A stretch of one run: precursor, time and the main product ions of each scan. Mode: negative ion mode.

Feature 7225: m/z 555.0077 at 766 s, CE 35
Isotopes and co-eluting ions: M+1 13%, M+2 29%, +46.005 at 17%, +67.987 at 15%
strong (>30%): 410.9845 390.9781 340.9813
medium (5-30%): 481.4239 430.9911 362.9854 342.9797 314.9846 306.9987 286.9924 276.9891 274.9933 266.9851 258.9983 254.9865 248.9953 242.9857 232.9837 230.9871 229.0086 228.9887 204.9888 192.9899 170.9867 112.9848 108.9900 94.9943 92.9953

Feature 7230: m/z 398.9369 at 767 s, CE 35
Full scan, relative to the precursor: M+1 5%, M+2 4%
strong (>30%): 98.9552 96.9595 79.9568
medium (5-30%): 398.9352 318.9798 290.9850 266.9851 252.9884 234.9977 231.0042 228.9888 226.9927 216.9882 210.9977 206.9864 190.9918 178.9918 168.9891 154.9919 132.9900 128.9960 118.9919 116.9951 112.9850 108.9901 92.9951 82.9603 68.9953

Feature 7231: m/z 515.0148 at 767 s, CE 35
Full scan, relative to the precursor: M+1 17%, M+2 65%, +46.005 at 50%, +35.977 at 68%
strong (>30%): 370.9924 350.9858 330.9801 322.9919 305.0015 302.9850 291.0043 284.9945 278.9852 264.9884 216.9887 170.9867 112.9850
medium (5-30%): 390.9987 374.9855 340.9817 331.0168 266.9857 248.9951 228.9887 226.9931 210.9985 204.9884 192.9892 146.9868 108.9900 92.9953 68.9953

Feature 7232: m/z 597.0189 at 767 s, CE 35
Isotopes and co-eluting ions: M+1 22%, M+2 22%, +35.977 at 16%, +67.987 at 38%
strong (>30%): 432.9901 412.9830 393.0131 392.9766 384.9882 373.0064 364.9815 353.0010 346.9911 342.9796 332.9947 326.9853 290.9855 264.9886 228.9887 204.9884
medium (5-30%): 366.9980 340.9815 318.9801 314.9853 278.9850 272.9955 244.9837 240.9896 216.9887 170.9864 112.9850 108.9900

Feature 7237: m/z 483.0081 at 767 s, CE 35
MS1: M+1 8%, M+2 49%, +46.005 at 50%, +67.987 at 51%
strong (>30%): 358.9923 338.9859 318.9799 290.9851 272.9945 252.9885
medium (5-30%): 378.9990 310.9913 299.0107 279.0041 268.9834 266.9855 258.9985 248.9958 244.9837 240.9890 228.9890 222.9985 216.9886 204.9886 202.9926 192.9889 170.9867 146.9869 112.9850 108.9901 92.9952 68.9953

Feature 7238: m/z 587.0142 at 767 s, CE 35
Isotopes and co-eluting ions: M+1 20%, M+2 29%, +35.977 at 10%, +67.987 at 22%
strong (>30%): 422.9848 402.9788 352.9820
medium (5-30%): 442.9907 374.9860 372.9885 354.9800 326.9853 318.9992 306.9992 300.9900 298.9920 291.0044 290.9871 266.9857 264.9899 254.9869 248.9959 246.9991 240.9895 236.9954 216.9883 204.9886 198.9990 152.9964 112.9850 92.9954 68.9954

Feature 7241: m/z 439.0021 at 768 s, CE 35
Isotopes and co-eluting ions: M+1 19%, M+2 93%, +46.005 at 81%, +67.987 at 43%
strong (>30%): 378.9783 314.9865 294.9805 266.9854 250.9930 244.9829 228.9885 222.9984 216.9889 204.9886 202.9927 192.9887 190.9926 178.9922 170.9867 154.9918 152.9962 146.9869 128.9962 112.9849 92.9952 68.9953
medium (5-30%): 248.9948 236.9953 198.9989 186.9982 180.9890 108.9900

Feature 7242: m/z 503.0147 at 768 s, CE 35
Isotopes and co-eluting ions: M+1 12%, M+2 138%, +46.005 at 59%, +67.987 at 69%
strong (>30%): 358.9916 338.9861 318.9799 290.9850 272.9948 268.9833 266.9858 254.9853 252.9883 248.9948 246.9983 240.9888 236.9947 228.9889 216.9885 210.9982 204.9887 198.9981 190.9925 186.9980 178.9924 170.9869 152.9962 146.9868 128.9961 112.9849 92.9952 68.9953

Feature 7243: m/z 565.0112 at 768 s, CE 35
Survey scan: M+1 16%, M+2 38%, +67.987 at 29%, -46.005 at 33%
strong (>30%): 420.9889 400.9827 380.9768 372.9876 361.0074 352.9816 341.0008 334.9919 320.9951 314.9853 302.9855 264.9892 248.9949 112.9849
medium (5-30%): 381.0127 354.9981 308.9957 290.9853 284.9949 278.9847 272.9943 266.9854 260.9947 240.9888 228.9889 216.9888 170.9870 146.9869

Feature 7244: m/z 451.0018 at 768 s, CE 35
strong (>30%): 326.9862 306.9799 278.9849 260.9946 246.9980 240.9884 112.9849 96.9595 92.9952
medium (5-30%): 390.9789 346.9916 298.9916 287.0104 267.0038 256.9831 248.9944 228.9890 216.9886 204.9883 192.9889 186.9981 178.9917 170.9868 154.9918 146.9868 130.9919 116.9952 68.9953

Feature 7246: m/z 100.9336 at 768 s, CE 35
strong (>30%): 100.9330 83.9303
weak (<5%): 57.0341

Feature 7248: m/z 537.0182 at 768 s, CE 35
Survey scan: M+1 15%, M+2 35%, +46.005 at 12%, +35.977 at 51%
strong (>30%): 392.9940 372.9878 352.9817
medium (5-30%): 413.0004 324.9897 322.9923 307.0000 304.9833 302.9854 286.9919 278.9856 272.9952 269.0014 266.9857 256.9835 254.9853 248.9947 236.9957 228.9888 216.9884 204.9885 192.9893 178.9925 170.9869 128.9960 112.9849 92.9952 68.9953

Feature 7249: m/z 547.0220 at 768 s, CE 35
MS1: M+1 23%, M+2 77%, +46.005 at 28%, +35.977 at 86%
strong (>30%): 402.9984 382.9924 362.9858 342.9796 334.9917 317.0013 314.9856 296.9950 290.9856 276.9884 112.9849
medium (5-30%): 323.0102 312.9899 306.9801 303.0039 272.9950 266.9856 264.9888 248.9950 242.9857 240.9888 216.9885 204.9884 178.9925 108.9901 94.9944 92.9952 68.9953

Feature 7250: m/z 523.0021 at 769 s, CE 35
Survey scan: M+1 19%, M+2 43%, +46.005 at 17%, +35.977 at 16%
strong (>30%): 398.9848 378.9783 309.9839
medium (5-30%): 330.9796 328.9827 326.9855 314.9858 302.9857 294.9986 292.9833 290.9861 288.9891 278.9856 274.9927 268.9833 264.9889 262.9927 254.9857 246.9981 242.9861 240.9888 216.9886 204.9890 192.9892 146.9868 112.9850 92.9952 68.9953

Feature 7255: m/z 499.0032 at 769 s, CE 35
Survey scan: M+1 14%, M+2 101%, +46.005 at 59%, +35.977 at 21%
strong (>30%): 352.9821 328.9821 326.9860 314.9853 310.9918 306.9803 290.9854 288.9891 278.9848 274.9923 268.9828 260.9948 246.9984 240.9885 238.9928 226.9928 216.9887 210.9984 202.9927 192.9887 170.9866 154.9919 146.9868 128.9961 112.9849 108.9901 92.9952 68.9953

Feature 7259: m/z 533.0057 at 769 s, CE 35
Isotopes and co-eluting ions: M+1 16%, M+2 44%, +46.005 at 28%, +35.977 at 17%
strong (>30%): 408.9895 388.9828 368.9763 349.0067 340.9817 329.0012 322.9917 308.9952 302.9851 290.9851 272.9947 266.9853 248.9950 228.9886 216.9888 204.9887 192.9888 170.9866 146.9869 112.9849 92.9952
medium (5-30%): 369.0134 318.9799 314.9863 288.9883 264.9889 252.9893 240.9893

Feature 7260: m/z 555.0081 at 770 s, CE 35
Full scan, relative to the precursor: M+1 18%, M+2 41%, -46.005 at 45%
strong (>30%): 410.9854 390.9787 340.9819
medium (5-30%): 430.9914 346.9910 342.9795 326.9854 314.9860 306.9991 302.9863 290.9857 286.9921 279.0045 274.9926 266.9856 254.9861 252.9894 248.9954 242.9857 238.9925 228.9891 220.9836 204.9891 170.9867 146.9869 112.9849 108.9900 92.9952

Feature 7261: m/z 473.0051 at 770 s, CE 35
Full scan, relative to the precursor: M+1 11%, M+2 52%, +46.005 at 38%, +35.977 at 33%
strong (>30%): 348.9882 328.9819
medium (5-30%): 368.9951 364.9808 326.9851 304.9834 298.9925 280.9831 278.9856 272.9952 260.9961 245.0025 242.9862 240.9892 224.9956 216.9889 205.1588 204.9886 192.9891 180.9890 170.9868 168.9901 146.9870 112.9850 108.9901 92.9952 87.0083 68.9953

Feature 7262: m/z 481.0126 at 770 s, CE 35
strong (>30%): 283.2634 256.2357 255.2323
medium (5-30%): 356.9772 316.9843 314.9862 296.9955 293.0018 290.9859 288.9898 284.2668 272.9953 270.9994 268.9836 252.9893 250.9930 240.9887 216.9889 202.9926 192.9894 170.9867 154.9920 152.9961 146.9869 112.9850 108.9901 92.9953 78.9586

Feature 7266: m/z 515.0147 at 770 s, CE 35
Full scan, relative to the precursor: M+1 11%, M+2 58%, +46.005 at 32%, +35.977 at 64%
strong (>30%): 370.9913 350.9860 330.9799 322.9918 305.0006 302.9854 284.9945 278.9847 264.9884 248.9950 228.9884 182.9867 170.9868 112.9849 92.9951 68.9953
medium (5-30%): 390.9989 326.9862 311.0110 291.0040 266.9858 252.9890 240.9889 216.9890 204.9887 192.9886 146.9869 108.9900

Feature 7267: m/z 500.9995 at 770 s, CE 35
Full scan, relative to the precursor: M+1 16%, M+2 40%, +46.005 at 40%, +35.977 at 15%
strong (>30%): 356.9762 328.9819 317.0012 296.9947 290.9851
medium (5-30%): 400.9820 376.9829 337.0074 310.9914 306.9807 278.9852 276.9885 266.9857 264.9891 252.9895 248.9953 240.9888 228.9888 216.9888 214.9931 204.9886 192.9885 170.9865 146.9869 112.9849 108.9900 92.9952 68.9953

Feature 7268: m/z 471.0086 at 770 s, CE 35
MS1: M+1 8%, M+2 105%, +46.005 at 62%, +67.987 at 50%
strong (>30%): 390.9783 346.9926 326.9862 306.9803 298.9920 282.9985 281.0007 278.9851 266.9854 262.9925 260.9951 242.9852 240.9885 228.9889 216.9888 214.9924 210.9984 204.9886 192.9887 186.9981 178.9927 170.9866 158.9869 146.9868 120.9900 112.9849 92.9952 68.9953

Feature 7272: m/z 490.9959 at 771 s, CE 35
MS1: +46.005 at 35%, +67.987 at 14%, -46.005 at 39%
strong (>30%): 386.9852 366.9787 316.9822 282.9987 262.9924 242.9858 204.9888 112.9849
medium (5-30%): 318.9803 314.9861 306.9996 290.9855 286.9925 278.9871 266.9857 254.9863 252.9894 248.9952 240.9896 216.9889 206.9868 186.9984 180.9896 170.9867 146.9867 128.9962 92.9953 68.9953

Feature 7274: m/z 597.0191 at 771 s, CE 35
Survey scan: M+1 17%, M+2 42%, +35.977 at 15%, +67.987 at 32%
strong (>30%): 432.9886 412.9832 392.9764 384.9881 364.9817 346.9914 326.9852 290.9855 112.9850
medium (5-30%): 452.9945 373.0061 366.9970 353.0010 342.9800 340.9820 332.9940 305.0023 296.9948 266.9854 264.9893 256.9834 248.9949 240.9891 228.9886 220.9835 216.9890 170.9866 108.9900

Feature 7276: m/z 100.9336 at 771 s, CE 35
strong (>30%): 100.9330 83.9303
weak (<5%): 57.0341

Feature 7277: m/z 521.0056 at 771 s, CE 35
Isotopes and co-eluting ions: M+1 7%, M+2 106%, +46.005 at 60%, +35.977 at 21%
strong (>30%): 290.9853 112.9849
medium (5-30%): 400.9825 376.9828 356.9768 328.9822 310.9922 292.9835 266.9854 264.9889 254.9856 248.9951 242.9852 240.9880 236.9952 228.9893 220.9835 216.9886 204.9884 192.9885 190.9930 182.9866 180.9888 170.9866 152.9960 146.9870 108.9899 92.9951

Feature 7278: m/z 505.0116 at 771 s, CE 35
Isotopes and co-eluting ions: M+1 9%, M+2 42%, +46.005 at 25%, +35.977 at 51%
strong (>30%): 360.9882 340.9817
medium (5-30%): 380.9944 376.9808 292.9825 290.9851 284.9953 277.0082 266.9862 264.9888 257.0023 248.9959 244.9837 242.9854 240.9888 236.9958 232.9839 229.0074 220.9839 216.9888 204.9888 192.9891 170.9869 146.9871 112.9850 94.9944 92.9952 68.9953

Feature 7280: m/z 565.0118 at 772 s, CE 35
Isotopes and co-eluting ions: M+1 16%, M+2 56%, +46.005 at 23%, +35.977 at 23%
strong (>30%): 420.9891 400.9830 380.9764 372.9884 361.0077 352.9819 341.0010 334.9915 320.9950 314.9855 302.9854 279.2312 272.9947 266.9855 248.9948 240.9894 220.9837 170.9867 112.9850
medium (5-30%): 381.0126 354.9975 298.9923 290.9850 278.9849 264.9889 216.9890 146.9869 92.9952

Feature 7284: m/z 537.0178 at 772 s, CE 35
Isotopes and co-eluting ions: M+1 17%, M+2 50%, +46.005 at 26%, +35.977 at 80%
strong (>30%): 392.9943 372.9879 352.9816 112.9850
medium (5-30%): 413.0006 366.9787 324.9891 322.9918 316.9820 304.9823 302.9855 280.9831 278.9855 266.9855 264.9892 256.9836 254.9859 248.9948 242.9858 222.9984 216.9890 204.9889 192.9887 180.9897 146.9869 128.9962 108.9900 68.9953

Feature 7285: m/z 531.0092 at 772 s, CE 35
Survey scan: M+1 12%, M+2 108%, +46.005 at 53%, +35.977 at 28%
strong (>30%): 395.1880 346.9918 340.9821 326.9854 322.9918 318.9800 302.9854 300.9892 290.9858 280.9836 272.9945 266.9856 252.9891 248.9952 244.9835 228.9889 222.9983 204.9888 202.9926 182.9866 170.9866 152.9963 146.9871 128.9962 112.9850 108.9901 96.9595 92.9952

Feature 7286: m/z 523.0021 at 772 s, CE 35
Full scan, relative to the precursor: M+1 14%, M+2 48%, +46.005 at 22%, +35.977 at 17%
strong (>30%): 398.9851 378.9785 112.9850 92.9953
medium (5-30%): 339.0051 328.9824 326.9854 309.9834 298.9931 294.9994 292.9838 290.9864 274.9926 272.9952 266.9860 264.9892 254.9859 248.9952 246.9987 244.9834 242.9870 240.9889 228.9890 216.9889 204.9891 192.9893 170.9865 68.9953

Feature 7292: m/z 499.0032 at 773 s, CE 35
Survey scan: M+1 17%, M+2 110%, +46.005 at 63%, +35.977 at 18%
strong (>30%): 334.9919 328.9822 314.9854 310.9918 306.9800 290.9854 288.9896 278.9852 268.9829 266.9858 256.9833 246.9989 240.9887 238.9927 228.9887 220.9832 216.9887 204.9886 202.9928 192.9888 178.9924 170.9866 152.9961 146.9869 112.9849 108.9901 92.9952 68.9953

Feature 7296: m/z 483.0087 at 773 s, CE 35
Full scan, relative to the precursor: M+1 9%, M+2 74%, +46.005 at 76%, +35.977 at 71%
strong (>30%): 358.9918 338.9859 318.9800 290.9853 272.9945 266.9857 252.9884 216.9886 112.9849
medium (5-30%): 378.9989 310.9921 299.0112 279.0044 268.9833 240.9892 228.9887 222.9984 204.9887 192.9885 170.9867 154.9920 152.9963 146.9869 128.9961 108.9901 94.9945 92.9952 68.9953

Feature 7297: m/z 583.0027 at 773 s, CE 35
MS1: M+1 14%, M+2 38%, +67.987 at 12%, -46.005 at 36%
strong (>30%): 438.9802 418.9733 399.0044 390.9784 378.9975 372.9879 358.9915 352.9816 340.9824 338.9847 302.9855 146.9867 112.9850 92.9952
medium (5-30%): 439.0157 419.0090 290.9856 278.9853 266.9850 254.9858 240.9891 232.9833 220.9834 216.9886 204.9889 170.9867 108.9901 68.9953

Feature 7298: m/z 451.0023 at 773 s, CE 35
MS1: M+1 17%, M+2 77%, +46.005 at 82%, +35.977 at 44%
strong (>30%): 346.9922 326.9860 306.9799 287.0107 278.9846 267.0041 246.9981 240.9884 228.9885 204.9884 154.9919 112.9850 96.9595 92.9952 68.9953
medium (5-30%): 390.9788 266.9856 260.9952 254.9857 216.9887 210.9982 192.9885 180.9891 170.9868 146.9870 130.9919 116.9952 108.9901

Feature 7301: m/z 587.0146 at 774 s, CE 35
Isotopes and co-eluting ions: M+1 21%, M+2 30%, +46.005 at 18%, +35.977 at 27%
strong (>30%): 422.9851 402.9786 352.9817
medium (5-30%): 462.9984 442.9912 374.9865 372.9888 354.9792 339.0050 326.9854 318.9984 314.9856 304.9821 302.9862 298.9921 278.9854 266.9855 264.9893 242.9860 228.9890 224.9957 216.9888 204.9893 170.9866 112.9849 108.9901 92.9954 68.9953

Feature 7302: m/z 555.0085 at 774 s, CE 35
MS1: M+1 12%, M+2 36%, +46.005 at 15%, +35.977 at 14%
strong (>30%): 410.9851 390.9782 340.9820 306.9993
medium (5-30%): 430.9918 342.9796 316.9831 314.9859 304.9826 302.9868 300.9885 290.9856 286.9926 274.9925 266.9852 248.9953 242.9860 240.9892 232.9837 228.9892 220.9832 204.9883 170.9868 146.9870 112.9850 94.9945 92.9953 68.9953

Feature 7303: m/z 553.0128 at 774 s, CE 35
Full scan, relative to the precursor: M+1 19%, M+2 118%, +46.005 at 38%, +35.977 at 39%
strong (>30%): 388.9831 368.9760 340.9818 324.9897 322.9919 318.9800 304.9830 302.9856 296.9954 290.9858 286.9923 276.9885 266.9857 264.9893 254.9858 248.9952 244.9833 240.9894 228.9892 216.9889 204.9885 192.9888 178.9926 170.9867 146.9870 112.9850 92.9952 68.9953

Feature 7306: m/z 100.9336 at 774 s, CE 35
strong (>30%): 100.9331 83.9304
weak (<5%): 57.0342

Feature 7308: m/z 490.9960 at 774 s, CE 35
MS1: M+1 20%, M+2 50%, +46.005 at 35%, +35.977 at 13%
strong (>30%): 366.9785 364.9816 316.9829 303.0058 282.9987 266.9855 262.9926 242.9861 234.9986 216.9887 204.9884 112.9849 68.9953
medium (5-30%): 306.9987 284.1128 283.1093 256.9834 255.0045 252.9892 250.9927 214.9925 202.9925 190.9927 154.9918 146.9871 128.9960 108.9901 92.9952

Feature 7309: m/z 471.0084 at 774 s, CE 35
strong (>30%): 346.9926 326.9866 306.9801 282.9988 278.9849 260.9951 254.9859 242.9858 240.9887 228.9887 220.9833 216.9887 214.9928 204.9888 198.9984 192.9886 186.9981 178.9927 170.9866 158.9869 154.9919 146.9869 130.9920 120.9901 112.9850 108.9901 92.9952 68.9953

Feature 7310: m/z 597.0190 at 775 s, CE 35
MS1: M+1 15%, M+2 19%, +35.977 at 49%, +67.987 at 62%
strong (>30%): 432.9893 412.9831 392.9768 384.9875 366.9975 364.9815 353.0017 346.9915 342.9796 340.9818 332.9951 326.9854 314.9858 302.9856 290.9857 278.9852 276.9890 272.9952 266.9852 264.9887 252.9893 248.9955 204.9889 178.9922 146.9867 112.9850 108.9900 92.9952

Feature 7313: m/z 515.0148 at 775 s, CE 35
strong (>30%): 370.9921 350.9861 330.9799 322.9915 311.1674 305.0005 302.9855 300.9898 284.9949 278.9852 266.9856 264.9887 256.9831 248.9947 240.9888 228.9888 216.9884 214.9928 204.9888 192.9886 170.9867 154.9919 112.9849 108.9901 92.9952
medium (5-30%): 342.9972 210.9983 146.9870

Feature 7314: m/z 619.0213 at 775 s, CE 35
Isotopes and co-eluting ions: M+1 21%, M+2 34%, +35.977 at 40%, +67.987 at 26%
strong (>30%): 454.9917 434.9847 414.9784
medium (5-30%): 474.9967 364.9821 351.0059 345.9841 340.9827 338.9850 330.9994 324.9887 314.9852 310.9924 300.9895 298.9927 290.9870 286.9923 266.9857 264.9896 254.9869 248.9953 240.9895 204.9884 192.9891 170.9868 112.9849 92.9951 68.9953

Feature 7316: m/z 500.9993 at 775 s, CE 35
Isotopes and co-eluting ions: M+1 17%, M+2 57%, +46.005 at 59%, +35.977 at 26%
strong (>30%): 356.9767 328.9822 297.1520 296.9951 290.9852 112.9850
medium (5-30%): 396.9879 376.9832 348.9887 337.0076 317.0016 310.9920 306.9802 284.9954 281.0020 278.9855 276.9888 248.9954 240.9888 228.9890 216.9886 204.9885 192.9886 170.9869 128.9963 94.9944 92.9952 68.9953

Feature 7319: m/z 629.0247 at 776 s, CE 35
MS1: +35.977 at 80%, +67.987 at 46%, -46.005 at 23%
strong (>30%): 444.9885 424.9833 404.9764 396.9877 385.0067 376.9820 365.0017 358.9913 354.9786 352.9810 340.9817 338.9854 326.9855 305.0024 302.9858 300.9908 290.9858 278.9848 272.9954 266.9852 232.9834 216.9883 170.9868 146.9869 112.9849 108.9900 92.9954
medium (5-30%): 296.9951

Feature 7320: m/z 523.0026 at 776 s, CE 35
strong (>30%): 398.9849 378.9782 274.9926 112.9849
medium (5-30%): 330.9799 328.9826 318.9993 315.0054 312.9907 302.9849 298.9931 294.9984 291.0050 290.9868 267.0042 266.9868 254.9858 246.9980 228.9889 226.9923 222.9990 216.9891 192.9888 146.9870 108.9900 94.9945 92.9952 68.9952

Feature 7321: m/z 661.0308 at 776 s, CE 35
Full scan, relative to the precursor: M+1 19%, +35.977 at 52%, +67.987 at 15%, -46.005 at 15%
strong (>30%): 497.0008 476.9933 456.9899 436.9830 416.9775 408.9874 397.0071 388.9813 370.9922 364.9813 352.9826 350.9850 338.9854 322.9918 317.0017 314.9853 302.9873 290.9865 284.9949 264.9904 248.9952 242.9862 240.9893 204.9883 178.9923 146.9868 112.9850 108.9900

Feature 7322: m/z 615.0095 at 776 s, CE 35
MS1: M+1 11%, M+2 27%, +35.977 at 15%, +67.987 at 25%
strong (>30%): 470.9865 450.9800 430.9740 402.9783 390.9965 384.9879 370.9911 364.9815 352.9838 350.9856 340.9817 314.9851 302.9861 290.9858 266.9846 112.9850
medium (5-30%): 380.9751 326.9875 300.9900 298.9917 296.9949 264.9890 254.9852 232.9841 204.9893 170.9869 146.9868 108.9903

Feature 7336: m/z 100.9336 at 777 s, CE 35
strong (>30%): 100.9330 83.9303

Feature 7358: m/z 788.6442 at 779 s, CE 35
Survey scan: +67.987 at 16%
strong (>30%): 343.8532 342.8549 341.8569 298.8651 208.8694 193.9263 149.9365 147.9208 146.9230 102.9332
medium (5-30%): 491.7841 490.7857 489.7880 340.8589 297.8672 251.8616 224.8646 209.8673 207.8717 206.8738 205.8561 192.9284 177.8612 164.8796 162.8841 148.9185 104.9286 103.9311

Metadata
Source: Homo sapiens
MS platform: Thermo Orbitrap Fusion Lumos Tribrid
Preparation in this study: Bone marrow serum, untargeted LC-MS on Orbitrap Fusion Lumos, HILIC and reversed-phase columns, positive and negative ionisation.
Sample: material: bone marrow serum; method: reversed-phase negative; treatment: CD19 CAR T cell therapy; clinical group: leukemia, long-term responder to CD19 CAR T therapy; time: day 28 after CAR T infusion
Study: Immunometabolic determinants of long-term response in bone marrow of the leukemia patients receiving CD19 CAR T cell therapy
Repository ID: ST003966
